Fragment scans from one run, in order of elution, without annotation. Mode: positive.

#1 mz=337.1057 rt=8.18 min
strong (>30%): 337.103
medium (5-30%): 90.971 93.068 125.019 201.040 237.107 237.932 253.875 259.093 260.914 292.897 295.924 299.904 307.696 316.090 322.892
weak (<5%): 308.908

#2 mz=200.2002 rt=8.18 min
strong (>30%): 200.198
medium (5-30%): 76.927 83.087 106.070 114.972 146.965 150.951 153.919 158.000 159.949 175.968 176.008 176.980 181.989 185.046 190.028

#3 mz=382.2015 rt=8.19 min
strong (>30%): 285.098 382.201
medium (5-30%): 107.069 129.071 243.091 262.232 267.088 280.176 283.059 286.104 301.162 303.110 313.143 316.179 319.879 321.852 331.220 335.188 362.115 368.838 379.075 379.172

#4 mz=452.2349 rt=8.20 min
strong (>30%): 285.098 324.116 452.237
medium (5-30%): 103.042 157.017 170.999 196.097 216.069 221.039 243.096 267.088 296.087 303.114 304.113 323.662 370.874 371.210 381.465 388.130 397.350 432.873 443.726

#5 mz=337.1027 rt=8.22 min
strong (>30%): 337.107
medium (5-30%): 137.012 176.086 218.936 252.951 254.875 269.171 269.920 269.970 279.056 285.227 289.990 298.231 299.116 303.991 304.371 304.986 312.208 313.862 315.115 315.360 323.087

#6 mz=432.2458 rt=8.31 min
strong (>30%): 432.244
medium (5-30%): 91.055 97.029 175.115 241.039 247.087 262.919 263.916 269.103 317.171 335.029 335.185 349.169 359.172 367.171 368.195 385.207 389.098 391.843 409.280 430.235 430.730

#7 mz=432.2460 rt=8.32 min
strong (>30%): 432.245
medium (5-30%): 136.118 221.137 229.071 247.086 259.086 269.107 277.074 293.133 299.911 317.181 349.167 358.866 363.848 381.695 384.202 385.190 385.253 398.342 410.878 430.243 430.728

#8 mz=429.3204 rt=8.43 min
strong (>30%): 429.317
medium (5-30%): 197.036 270.157 340.914 363.924 367.180 370.883 385.191
weak (<5%): 142.057 149.133 150.067 185.098 247.088 317.138 330.336 335.186 342.865 359.861 360.060 370.824 373.850 409.298

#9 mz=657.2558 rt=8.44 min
strong (>30%): 597.237 657.259
medium (5-30%): 441.195 453.152 467.175 468.178 469.187 481.150 569.243 570.239 598.240 599.230
weak (<5%): 440.143 454.154 482.148 495.169 509.182 569.200 571.245 600.230 629.267 655.289

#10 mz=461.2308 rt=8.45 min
strong (>30%): 299.119 322.120 461.227
medium (5-30%): 97.029 124.989 145.053 189.006 198.947 281.110 300.122 321.051 331.125 335.189 343.054 359.867 360.828 399.822 417.839 431.335 449.164 449.672 459.233

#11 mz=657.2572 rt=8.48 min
strong (>30%): 597.230 657.256
medium (5-30%): 439.143 441.191 467.185 469.174 569.243 598.236 599.237 629.267
weak (<5%): 442.195 470.179 481.146 496.173 497.178 514.218 542.255 570.236 600.227 601.248 654.305 655.306

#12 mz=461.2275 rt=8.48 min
strong (>30%): 461.227
medium (5-30%): 87.043 107.093 127.040 153.004 171.114 263.107 281.112 299.116 303.122 322.031 331.113 380.204 380.697 412.840 422.088 427.832 433.274 440.769 441.138 448.169 459.237

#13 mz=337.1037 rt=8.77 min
strong (>30%): 337.100
medium (5-30%): 133.018 193.019 239.053 248.939 251.057 255.056 281.918 291.186 291.905 293.892 299.115 308.911 309.371 312.954 315.102 318.367 321.887 323.392 330.918 332.893

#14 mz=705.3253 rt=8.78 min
strong (>30%): 608.261 609.268
medium (5-30%): 400.748 475.220 477.197 503.217 536.231 568.253 607.250 610.267
weak (<5%): 330.086 347.135 349.177 482.811 535.192 535.232 543.791 549.188 549.227 577.866 586.758 611.279

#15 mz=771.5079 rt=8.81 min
strong (>30%): 609.453 610.457 771.506
medium (5-30%): 85.026 171.115 201.165 209.139 225.073 235.149 305.203 307.166 402.322 451.246 495.341 532.219 540.386 541.391 553.391 595.052 607.436 610.183 703.703

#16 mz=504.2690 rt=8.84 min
strong (>30%): 455.231 504.268
medium (5-30%): 173.014 189.006 230.092 247.081 261.142 287.116 311.877 312.913 349.173 362.806 365.140 367.174 408.837 428.841 438.859 439.143 443.154 455.723 473.195 477.793

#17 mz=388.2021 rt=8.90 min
strong (>30%): 241.215 388.203
medium (5-30%): 81.068 91.039 165.126 177.029 187.099 189.003 242.171 242.214 267.093 269.924 273.879 276.922 306.903 310.106 315.120 345.221 354.179 357.947 359.082 360.056

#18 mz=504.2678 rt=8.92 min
strong (>30%): 504.267
medium (5-30%): 237.088 269.103 285.100 286.141 287.116 312.896 317.183 321.054 331.139 349.158 349.189 367.175 368.869 409.362 448.670 455.138 455.223 455.729 456.240 501.171 502.275

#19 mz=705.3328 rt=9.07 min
strong (>30%): 535.229 608.266
medium (5-30%): 177.126 285.169 303.141 447.213 454.359 459.182 475.211 523.414 524.396 541.425 549.153 608.365 609.260 610.246 701.401
weak (<5%): 251.073 252.088 434.348 438.767 625.532

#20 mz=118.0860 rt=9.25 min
strong (>30%): 118.086
weak (<5%): 76.933

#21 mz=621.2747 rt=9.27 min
strong (>30%): 621.273
medium (5-30%): 242.221 376.856 420.225 425.651 445.993 460.810 474.215 519.244 521.257 535.757 544.586 547.242 548.208 550.262 553.728 593.278
weak (<5%): 349.115 431.332 475.046 475.256 488.208

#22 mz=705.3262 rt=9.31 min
strong (>30%): 608.262 609.266
medium (5-30%): 447.216 475.211 476.209 477.219 535.235 536.241 549.245 607.251 608.185 610.268 705.333
weak (<5%): 202.035 374.213 446.186 447.130 448.220 492.209 507.247 537.255 547.227

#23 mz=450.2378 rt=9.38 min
strong (>30%): 450.239
medium (5-30%): 212.929 219.017 241.216 265.137 281.120 299.120 313.195 322.122 331.124 351.413 431.711 435.370 439.758
weak (<5%): 133.103 163.059 182.035 189.006 221.162 269.918 323.147 404.362

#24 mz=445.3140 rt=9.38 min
strong (>30%): 241.216
medium (5-30%): 167.023 183.172 187.096 241.248 242.222 245.140 257.910 268.887 299.115 367.382 427.319
weak (<5%): 149.135 151.078 171.032 171.114 223.022 227.127 282.083 307.086 338.890 442.841

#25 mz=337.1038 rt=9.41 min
strong (>30%): 337.104
medium (5-30%): 137.130 154.055 198.997 214.064 224.914 229.084 232.922 249.029 263.868 279.020 290.874 291.724 299.916 307.384 308.175 312.877 320.090 334.294 335.253
weak (<5%): 295.967 330.897

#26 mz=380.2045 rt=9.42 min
strong (>30%): 299.117 380.204
medium (5-30%): 263.094 281.112 300.122 313.147 335.192
weak (<5%): 81.068 115.039 133.109 135.115 145.101 151.151 171.069 211.071 269.912 302.118 304.125 308.910 355.191 356.197 367.952

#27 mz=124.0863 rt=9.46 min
strong (>30%): 124.086
medium (5-30%): 84.960

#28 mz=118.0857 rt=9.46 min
strong (>30%): 118.083
medium (5-30%): 116.969 117.063 117.958

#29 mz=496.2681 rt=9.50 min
strong (>30%): 487.266 487.770
medium (5-30%): 91.054 158.999 177.004 245.108 279.043 315.161 317.181 318.177 333.174 335.186 349.169 349.666 351.184 367.179 390.834 402.803 488.269 488.762 489.787 496.269

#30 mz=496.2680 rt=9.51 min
strong (>30%): 487.267 487.765
medium (5-30%): 127.042 219.081 257.146 259.210 267.094 279.034 315.160 317.176 318.179 333.178 335.191 349.162 350.171 351.181 353.184 367.180 402.310 466.263 488.267 496.274

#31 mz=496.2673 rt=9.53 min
strong (>30%): 487.263 487.763
medium (5-30%): 145.103 147.119 149.127 293.053 317.173 318.185 333.174 334.179 335.186 336.187 348.154 349.170 351.167 351.191 356.139 367.183 416.037 455.259 488.261 496.267

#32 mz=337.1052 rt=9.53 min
strong (>30%): 337.109
medium (5-30%): 121.020 121.100 136.079 144.995 168.056 204.903 219.092 239.877 253.886 269.916 289.072 298.911 300.904 308.858 313.380 325.381 335.038
weak (<5%): 323.913

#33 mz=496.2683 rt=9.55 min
strong (>30%): 487.262 487.760
medium (5-30%): 109.031 147.001 158.996 177.004 267.125 317.182 325.142 333.178 335.196 337.209 349.169 351.185 374.829 479.371 479.400 479.579 480.409 488.765 494.272 496.264

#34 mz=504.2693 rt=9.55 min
strong (>30%): 455.233 501.374
medium (5-30%): 94.956 145.052 229.093 258.999 287.116 326.878 329.885 335.145 335.180 335.207 373.832 432.851 455.498 455.731 469.503 483.937 490.302 501.292 502.382 504.266

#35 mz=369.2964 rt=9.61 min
strong (>30%): 369.297
medium (5-30%): 131.974 136.947 168.998 181.971 289.905 294.875 302.879 321.128 321.385 322.881 324.862 338.868 349.199
weak (<5%): 191.062 298.869 299.907 309.174 322.051 343.886 358.234 367.296

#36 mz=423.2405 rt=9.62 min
strong (>30%): 423.239
medium (5-30%): 81.072 163.108 172.035 243.052 256.089 273.102 275.120 277.127 283.108 284.132 287.115 331.162 335.185 335.257 349.174 350.170 367.183 382.196 404.878 414.227 421.229

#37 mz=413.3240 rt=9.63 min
strong (>30%): 370.882 413.323
medium (5-30%): 79.058 81.067 168.984 187.019 215.165 253.170 258.139 312.373 333.205 335.189 345.148 348.039 355.358 360.818 370.849 375.234 381.094 384.355 388.895 397.343

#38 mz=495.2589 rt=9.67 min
strong (>30%): 349.164 495.259
medium (5-30%): 223.103 254.143 298.111 329.787 335.828 350.169 356.144 362.836 363.347 367.176 391.349 396.772 427.159 446.109 452.406 453.840 453.905 460.255 465.820 481.216

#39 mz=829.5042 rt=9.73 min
strong (>30%): 829.502
medium (5-30%): 507.411 551.276 610.452 700.351
weak (<5%): 174.133 194.162 258.200 271.117 278.837 299.087 305.117 313.273 344.260 463.251 470.798 493.400 552.312 790.962 811.603 826.492 826.990

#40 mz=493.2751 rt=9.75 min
strong (>30%): 367.178 493.274
medium (5-30%): 99.005 102.069 127.037 135.118 197.048 216.024 255.076 261.144 273.102 280.101 313.263 331.154 349.174 350.174 369.216 402.847 452.246 485.774 487.256 491.267

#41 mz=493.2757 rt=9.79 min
strong (>30%): 155.073 219.019 231.092 244.094 268.107 269.121 285.090 287.034 287.107 321.850 324.111 332.158 340.860 342.978 365.651 377.216 444.743 452.228 453.463 457.058 470.328 475.369

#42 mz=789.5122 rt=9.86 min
strong (>30%): 335.259 413.226 529.387 673.439
medium (5-30%): 133.099 159.110 177.096 185.076 261.209 269.178 275.195 299.148 336.265 405.259 528.648 530.398 593.274 599.368 691.449 697.461 771.495 772.511

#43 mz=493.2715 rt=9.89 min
strong (>30%): 287.122 493.271
medium (5-30%): 123.114 197.007 217.068 243.098 252.097 269.109 273.102 297.103 316.129 349.350 350.168 351.857 365.153 381.874 402.803 415.409 430.058 433.832 444.242 457.217

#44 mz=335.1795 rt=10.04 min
strong (>30%): 185.012 241.214 335.180
medium (5-30%): 83.083 109.096 111.121 141.024 149.049 159.031 163.152 203.018 204.033 221.947 261.066 267.964 279.073 290.938 294.991 309.876 317.216 317.277 320.375

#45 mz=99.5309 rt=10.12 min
strong (>30%): 79.015 88.004 88.023 88.980 97.009 97.986

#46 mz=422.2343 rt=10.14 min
strong (>30%): 422.236
medium (5-30%): 79.054 129.056 137.070 149.011 176.958 179.042 231.099 239.064 261.910 313.063 319.374 335.186 341.187 347.154 358.954 365.165 381.863 383.176 392.113 393.684 413.234

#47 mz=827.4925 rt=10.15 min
strong (>30%): 827.493
medium (5-30%): 365.238 519.293 825.973
weak (<5%): 127.039 171.063 230.036 251.135 291.197 310.107 331.185 336.259 506.661 520.297 523.471 549.238 626.455 640.678 666.424 725.517 739.583 766.803

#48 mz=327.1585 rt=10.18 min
strong (>30%): 239.070 271.097 281.204 285.118 296.905 297.115
medium (5-30%): 158.111 188.974 217.049 217.071 232.231 251.898 256.836 271.140 278.877 282.193 292.956 293.117 297.168 301.915 311.121 311.143

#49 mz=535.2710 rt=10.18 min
strong (>30%): 535.271
medium (5-30%): 419.222 435.259 447.215 507.274
weak (<5%): 223.073 225.041 229.091 256.077 282.250 371.092 396.064 405.199 422.732 431.351 434.196 434.257 446.209 448.818 461.235 478.233 492.039

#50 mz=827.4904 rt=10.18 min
strong (>30%): 827.493
weak (<5%): 195.145 243.071 267.157 269.054 283.151 366.247 387.234 491.354 519.300 528.311 530.302 549.272 553.931 577.718 647.380 652.244 777.706 786.093 797.045 823.492 825.792

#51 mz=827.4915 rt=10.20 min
strong (>30%): 827.498
medium (5-30%): 197.021 381.299 401.010 418.917 507.400 519.296 520.293 520.753 527.004 549.277 584.987 587.262 587.462 626.468 653.337 693.741 747.058 825.925 825.973
weak (<5%): 87.043 117.069

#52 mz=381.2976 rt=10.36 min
strong (>30%): 381.295
medium (5-30%): 84.960 149.013 293.823 303.316 314.154 327.072 331.892 334.851 339.377 341.902 343.720 350.854 356.137 378.794 379.301
weak (<5%): 203.032 255.070 283.882 320.874 328.365 373.300

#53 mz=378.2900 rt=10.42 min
strong (>30%): 378.290
medium (5-30%): 85.103 97.099 131.003 149.014 223.053 245.159 341.229 341.304 359.246 360.251
weak (<5%): 121.032 148.993 167.020 236.064 245.190 267.267 313.144 323.233 346.119 359.319 360.329

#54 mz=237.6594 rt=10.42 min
strong (>30%): 149.010 167.020 217.142 226.150
medium (5-30%): 81.073 95.087 111.102 123.114 131.004 153.001 172.029 174.900 181.080 185.036 201.040 208.136 208.221 210.930 211.919 215.920 217.234 227.954

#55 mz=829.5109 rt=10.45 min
strong (>30%): 743.433 744.438 829.508
medium (5-30%): 247.131 335.261 465.209 507.406 519.293 731.433 745.438 811.503 812.512
weak (<5%): 185.041 243.083 313.278 315.111 357.145 429.170 530.398 612.475 733.432 743.693

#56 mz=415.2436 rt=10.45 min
strong (>30%): 335.187 406.238
medium (5-30%): 98.974 147.113 190.864 195.112 243.105 247.098 283.116 287.118 293.054 315.173 317.176 333.171 333.212 336.192 351.188 367.175 373.211 406.736 407.246 415.241

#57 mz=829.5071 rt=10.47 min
strong (>30%): 743.434 744.436 829.505
medium (5-30%): 333.242 465.206 507.401 519.292 520.293 743.348 745.438 811.505 825.958
weak (<5%): 121.103 247.134 335.258 466.222 508.412 551.277 743.282 744.358 761.443 812.482

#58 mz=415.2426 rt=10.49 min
strong (>30%): 335.187 406.239
medium (5-30%): 259.202 276.130 277.217 317.180 318.179 333.174 336.196 349.167 351.165 373.205 406.738 407.236 408.244
weak (<5%): 109.100 119.085 133.103 219.016 237.029 260.208 367.179

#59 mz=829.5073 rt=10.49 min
strong (>30%): 743.429 744.442 829.508
medium (5-30%): 161.133 301.089 465.207 507.394 519.290 520.303 551.284 744.365 745.454 811.497 812.495 827.496 827.964
weak (<5%): 268.085 335.250 336.260 549.266 731.435 825.972

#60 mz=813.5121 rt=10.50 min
strong (>30%): 813.514
medium (5-30%): 535.282
weak (<5%): 119.079 135.115 147.114 301.089 316.245 335.259 519.293 520.289 536.288 592.314 611.481 612.472 613.482 743.429 753.382 799.097 808.343 810.487 811.026 811.519

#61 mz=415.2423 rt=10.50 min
strong (>30%): 317.179 335.188 406.237 406.741
medium (5-30%): 81.068 93.067 116.985 135.116 259.202 261.219 277.116 277.217 293.055 333.174 336.195 351.201 394.708 405.725 406.185 407.240 407.735 415.249

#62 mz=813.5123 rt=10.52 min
strong (>30%): 813.513
medium (5-30%): 519.293 535.290
weak (<5%): 110.108 199.129 243.077 259.201 288.931 333.247 334.249 336.273 339.291 373.127 431.229 444.201 445.310 590.082 665.035 672.113 748.019 752.151 769.324

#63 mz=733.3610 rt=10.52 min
strong (>30%): 636.294 637.296
medium (5-30%): 432.207 447.219 475.209 476.226 535.237 536.236 575.269 576.269 635.281 638.303
weak (<5%): 128.124 432.236 448.225 504.207 535.199 537.287 561.236 622.295 634.293 639.227

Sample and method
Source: Citrus sinensis
Acquired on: maXis 4G
Preparation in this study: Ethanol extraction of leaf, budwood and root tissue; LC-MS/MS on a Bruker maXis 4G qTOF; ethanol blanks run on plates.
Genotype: rootstock Swingle
Strain: Valencia scion
Setting: orchard grove
Material: Leaf
Extract: ethanol
Disease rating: 5
Health: Sick
Project: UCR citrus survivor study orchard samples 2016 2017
